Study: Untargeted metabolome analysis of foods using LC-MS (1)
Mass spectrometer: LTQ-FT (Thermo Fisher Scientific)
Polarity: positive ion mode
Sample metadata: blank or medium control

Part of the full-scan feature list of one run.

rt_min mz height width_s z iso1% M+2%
103.39 598.343 3.0e3 63 - - -
103.39 431.244 2.2e3 12 - - -
103.42 518.088 4.4e3 100 - - -
103.42 558.312 4.2e3 68 - - -
103.42 436.273 4.0e3 48 - - -
103.42 480.280 2.8e3 56 - - -
103.46 280.248 4.7e3 36 - - -
103.46 612.360 3.0e3 25 - - -
103.46 452.285 2.9e3 29 - - -
103.46 656.385 2.2e3 61 - - -
103.49 690.571 4.4e3 28 - - -
103.49 1110.382 3.5e3 17 - - -
103.49 426.288 3.3e3 29 - - -
103.49 394.616 3.0e3 20 - - -
103.49 374.254 2.8e3 71 - - -
103.49 406.243 2.7e3 32 - - -
103.49 656.530 2.6e3 55 - - -
103.53 613.826 4.2e3 25 - - -
103.53 628.354 3.1e3 33 - - -
103.53 1381.037 2.9e3 21 - - -
103.56 472.294 3.4e3 79 - - -
103.56 468.263 3.1e3 113 - - -
103.56 752.590 2.6e3 70 - - -
103.60 694.495 4.7e3 47 1 63 -
103.60 690.535 3.4e3 15 - - -
103.60 448.259 2.8e3 19 - - -
103.60 468.280 2.8e3 94 - - -
103.60 632.437 2.5e3 23 - - -
103.63 552.431 3.4e3 29 - - -
103.63 406.243 3.0e3 55 - - -
103.67 690.524 4.0e3 17 - - -
103.67 502.286 2.8e3 40 - - -
103.67 271.188 2.7e3 25 - - -
103.67 690.511 2.5e3 23 - - -
103.67 588.322 2.4e3 82 - - -
103.67 423.296 2.1e3 21 - - -
103.70 646.365 2.9e3 77 - - -
103.70 198.185 2.4e3 79 - - -
103.70 422.238 2.4e3 52 - - -
103.74 360.274 3.0e3 118 - - -
103.77 472.294 3.8e3 58 - - -
103.77 410.275 3.2e3 94 - - -
103.81 436.272 4.4e3 23 - - -
103.81 410.275 3.1e3 55 - - -
103.81 674.396 2.7e3 59 - - -
103.81 424.954 2.6e3 36 - - -
103.81 638.053 2.6e3 21 - - -
103.81 410.239 2.4e3 43 - - -
103.84 642.576 3.0e3 56 - - -
103.84 780.548 2.3e3 32 - - -
103.84 650.359 2.1e3 62 - - -
103.87 424.951 3.8e3 29 - - -
103.87 610.344 2.2e3 27 - - -
103.91 426.288 3.4e3 70 - - -
103.91 391.284 3.0e3 19 - - -
103.91 850.251 2.8e3 46 - - -
103.91 1090.321 2.7e3 78 - - -
103.91 584.328 2.4e3 42 - - -
103.94 378.248 3.0e3 66 - - -
103.94 716.569 2.5e3 17 - - -
103.98 510.416 4.6e3 15 - - -
103.98 424.254 4.2e3 35 - - -
103.98 496.399 3.6e3 17 - - -
103.98 408.259 2.4e3 25 - - -
104.02 392.264 5.3e3 87 - - -
104.02 613.826 4.5e3 30 - - -
104.02 436.273 4.2e3 54 - - -
104.02 554.317 3.1e3 49 - - -
104.02 766.568 2.4e3 91 - - -
104.02 502.224 2.4e3 49 - - -
104.05 280.248 5.1e3 21 - - -
104.09 1110.401 3.2e3 17 - - -
104.09 394.605 3.0e3 26 - - -
104.09 556.333 2.9e3 135 - - -
104.09 496.275 2.8e3 28 - - -
104.09 600.322 2.2e3 53 - - -
104.12 440.304 5.3e3 45 - - -
104.12 801.163 3.3e3 11 - - -
104.12 600.359 2.5e3 67 - - -
104.16 882.242 3.4e3 13 - - -
104.16 953.862 3.3e3 13 - - -
104.16 852.246 3.1e3 15 - - -
104.16 716.553 3.1e3 21 - - -
104.16 520.312 2.6e3 30 - - -
104.16 519.959 2.3e3 13 - - -
104.19 628.353 2.8e3 28 - - -
104.19 442.265 2.5e3 49 - - -
104.19 440.249 2.4e3 38 - - -
104.19 590.338 2.3e3 11 - - -
104.19 630.334 2.2e3 19 - - -
104.19 867.262 2.2e3 37 - - -
104.23 449.378 2.6e3 19 - - -
104.23 872.220 2.6e3 11 - - -
104.23 892.543 2.4e3 43 - - -
104.23 738.574 2.3e3 36 - - -
104.23 420.259 2.2e3 21 - - -
104.23 802.164 2.1e3 11 - - -
104.27 850.252 5.1e3 28 1 69 -
104.27 498.291 3.3e3 45 - - -
104.27 580.334 2.3e3 41 - - -
104.27 436.253 2.2e3 37 - - -
104.30 280.248 4.7e3 32 - - -
104.30 672.526 4.2e3 17 - - -
104.30 378.285 3.7e3 91 - - -
104.30 848.515 3.4e3 21 - - -
104.30 516.302 2.8e3 74 - - -
104.30 526.322 2.4e3 32 - - -
104.34 1075.306 2.6e3 20 - - -
104.34 798.559 2.4e3 70 - - -
104.38 596.328 2.5e3 26 - - -
104.38 500.307 2.2e3 78 - - -
104.41 628.500 4.0e3 17 - - -
104.41 502.286 2.9e3 30 - - -
104.41 468.281 2.8e3 41 - - -
104.41 610.343 2.5e3 11 - - -
104.41 404.283 2.2e3 17 - - -
104.45 486.273 2.5e3 40 - - -
104.45 594.349 2.3e3 47 - - -
104.48 792.228 3.4e3 17 1 77 -
104.48 690.560 3.2e3 39 - - -
104.48 598.344 2.8e3 66 - - -
104.52 424.254 3.9e3 31 - - -
104.52 613.831 3.5e3 17 - - -
104.52 570.312 3.0e3 40 - - -
104.52 672.379 2.5e3 38 - - -
104.55 584.474 4.6e3 15 - - -
104.55 440.304 4.5e3 13 - - -
104.59 422.296 4.7e3 17 - - -
104.59 598.489 2.8e3 19 - - -
104.59 376.269 2.5e3 23 - - -
104.59 464.286 2.4e3 29 - - -
104.63 297.290 4.0e3 15 - - -
104.63 519.960 2.9e3 11 - - -
104.63 281.247 2.2e3 47 - - -
104.66 540.447 3.6e3 17 - - -
104.66 789.183 3.6e3 44 - - -
104.66 460.363 2.6e3 28 - - -
104.66 612.323 2.2e3 43 - - -
104.70 942.246 3.6e3 17 1 87 62
104.70 552.445 3.5e3 25 - - -
104.70 424.961 3.4e3 28 - - -
104.70 554.463 3.2e3 23 - - -
104.70 460.373 3.0e3 15 - - -
104.70 410.275 2.9e3 19 - - -
104.70 394.609 2.9e3 49 - - -
104.70 360.274 2.7e3 27 - - -
104.70 588.323 2.4e3 63 - - -
104.70 634.364 2.3e3 25 - - -
104.73 440.304 3.9e3 19 - - -
104.73 695.500 3.1e3 64 - - -
104.73 510.437 3.0e3 23 - - -
104.73 482.296 2.9e3 62 - - -
104.73 496.421 2.9e3 15 - - -
104.73 552.301 2.4e3 82 - - -
104.77 568.332 2.9e3 30 - - -
104.77 406.280 2.8e3 19 - - -
104.77 1075.308 2.7e3 21 - - -
104.77 576.323 2.6e3 19 - - -
104.80 540.302 2.8e3 23 - - -
104.80 466.410 2.6e3 14 - - -
104.80 668.610 2.1e3 19 - - -
104.84 882.241 5.6e3 12 1 86 45
104.84 408.259 3.2e3 40 - - -
104.84 428.249 2.8e3 21 - - -
104.84 584.328 2.7e3 33 - - -
104.84 484.275 2.7e3 62 - - -
104.84 801.161 2.6e3 14 - - -
104.84 868.189 2.5e3 16 - - -
104.84 646.365 2.5e3 33 - - -
104.84 708.512 2.4e3 42 - - -
104.84 670.709 2.4e3 81 - - -
104.87 1073.310 5.3e3 76 - - -
104.87 654.576 4.8e3 8 - - -
104.87 789.200 4.0e3 59 - - -
104.87 458.278 3.1e3 66 - - -
104.87 706.387 2.4e3 12 - - -
104.91 572.328 5.0e3 21 - - -
104.91 280.248 4.2e3 29 - - -
104.91 538.321 3.7e3 10 - - -
104.91 440.267 3.1e3 23 - - -
104.91 378.285 3.1e3 10 - - -
104.91 406.244 2.7e3 33 - - -
104.91 869.188 2.5e3 8 - - -
104.91 521.217 2.2e3 18 - - -
104.94 595.155 5.5e3 12 - - -
104.94 1072.310 4.8e3 10 - - -
104.94 629.175 4.6e3 10 - - -
104.94 392.264 3.7e3 19 - - -
104.94 514.286 3.2e3 36 - - -
104.94 524.307 3.1e3 38 - - -
104.94 468.281 2.9e3 6 - - -
104.94 440.249 2.3e3 31 - - -
105.08 552.427 5.7e3 19 - - -
105.08 284.911 5.0e3 13 - - -
105.08 394.591 4.9e3 19 - - -
105.11 480.810 5.7e3 15 - - -
105.11 960.953 5.7e3 21 - - -
105.11 520.714 5.7e3 39 - - -
105.11 480.168 5.6e3 15 - - -
105.11 1381.007 5.3e3 28 - - -
105.11 789.165 5.3e3 13 - - -
105.11 957.114 5.1e3 38 - - -
105.11 394.595 4.9e3 15 - - -
105.11 1110.400 4.8e3 21 - - -
105.11 424.950 4.6e3 35 - - -
105.11 450.222 4.5e3 19 - - -
105.11 559.882 4.4e3 35 - - -
105.11 683.706 4.3e3 23 - - -
105.11 481.776 4.2e3 194 - - -
105.11 844.082 4.2e3 36 - - -
105.11 284.909 3.9e3 9 - - -
105.11 448.257 3.8e3 33 - - -
105.11 449.940 3.6e3 46 - - -
105.11 533.842 3.5e3 8 - - -
105.11 517.591 3.5e3 66 - - -
105.11 519.961 3.4e3 24 - - -
105.11 391.284 3.3e3 71 - - -
105.11 638.051 3.0e3 19 - - -
105.14 169.977 5.5e3 9 - - -
105.14 564.719 5.5e3 40 - - -
105.14 611.601 5.1e3 39 - - -
105.14 262.636 4.7e3 9 - - -
105.14 451.069 4.4e3 46 - - -
105.14 517.342 4.4e3 46 - - -
105.14 749.419 4.3e3 21 - - -
105.14 564.276 4.3e3 41 - - -
105.14 527.069 4.1e3 13 - - -
105.14 552.438 4.1e3 87 - - -
105.14 963.528 4.1e3 19 - - -
105.14 516.229 4.0e3 101 - - -
105.14 562.657 3.5e3 9 - - -
105.14 424.955 2.9e3 23 - - -
105.17 258.887 4.7e3 9 - - -
105.17 750.985 4.0e3 44 - - -
105.17 747.861 3.4e3 23 - - -
105.20 516.721 3.4e3 23 - - -
105.20 752.556 3.4e3 48 - - -
105.20 520.966 3.1e3 37 - - -
105.23 197.001 4.5e3 14 - - -
105.26 197.000 5.0e3 16 - - -
105.29 393.224 5.8e3 30 - - -
105.29 569.210 4.5e3 20 - - -
105.29 1121.996 2.5e3 18 - - -
105.32 214.987 2.8e3 18 - - -
105.32 1321.985 2.2e3 10 - - -
105.36 613.795 5.4e3 10 - - -
105.36 467.800 5.3e3 20 - - -
105.36 690.516 5.2e3 20 - - -
105.36 1022.002 2.7e3 24 - - -
105.36 460.350 2.5e3 20 - - -
105.36 327.689 2.2e3 42 - - -
105.42 519.227 5.3e3 26 - - -
105.42 495.832 3.5e3 6 - - -
105.46 155.974 3.1e3 21 - - -
105.46 424.936 2.5e3 16 - - -
105.49 521.756 2.3e3 36 - - -
105.53 430.295 2.5e3 29 - - -
105.56 273.886 2.3e3 17 - - -
105.77 495.831 2.5e3 33 - - -
105.88 485.811 4.2e3 9 - - -
105.88 690.528 3.8e3 9 - - -
105.88 661.881 3.5e3 9 - - -
105.88 290.888 3.4e3 26 - - -
105.88 610.652 3.3e3 9 - - -
105.88 613.802 3.1e3 14 - - -
105.88 598.742 2.6e3 13 - - -
105.88 789.172 2.5e3 18 - - -
105.88 552.434 2.4e3 16 - - -
105.88 508.826 2.4e3 13 - - -
105.88 450.222 2.3e3 18 - - -
105.88 564.275 2.2e3 18 - - -
105.88 752.555 2.1e3 22 - - -
106.07 195.088 4.0e3 18 - - -
